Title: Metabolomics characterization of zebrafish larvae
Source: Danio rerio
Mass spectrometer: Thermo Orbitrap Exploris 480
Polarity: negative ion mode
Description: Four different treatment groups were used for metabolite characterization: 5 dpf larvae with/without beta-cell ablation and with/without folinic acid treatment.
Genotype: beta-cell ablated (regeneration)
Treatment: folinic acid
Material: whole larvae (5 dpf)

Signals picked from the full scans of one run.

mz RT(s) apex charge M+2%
545.315 131 1.9e5 - -
79.958 131 1.6e5 - -
193.160 131 1.5e5 - -
300.012 131 1.3e5 - -
438.196 131 1.3e5 - -
323.173 131 1.2e5 - -
239.202 131 9.6e4 - -
290.107 131 9.4e4 - -
325.275 131 9.3e4 - -
778.513 131 7.8e4 - -
418.227 131 7.3e4 - -
322.239 131 1.7e5 - -
173.007 131 1.7e5 - -
229.181 131 1.1e5 - -
260.023 131 7.9e4 - -
88.004 132 5.5e5 - -
271.933 132 2.5e5 - -
389.091 132 2.3e5 - -
587.358 132 1.9e5 - -
160.893 132 1.2e5 - -
442.190 132 1.1e5 - -
414.195 132 8.4e4 - -
157.087 132 6.5e4 - -
322.169 133 6.5e5 - -
199.170 133 5.7e5 1 -
241.217 133 4.9e5 1 -
313.181 133 4.5e5 1 -
351.221 133 3.9e5 - -
227.997 133 3.5e5 - -
283.228 133 3.0e5 - -
246.081 133 2.8e5 - -
270.207 133 2.7e5 - -
192.017 133 2.4e5 - -
257.176 133 2.1e5 - -
249.186 133 2.1e5 - -
267.233 133 2.0e5 - -
213.186 133 2.0e5 - -
194.046 133 2.0e5 - -
309.207 133 1.4e5 - -
417.159 133 1.4e5 - -
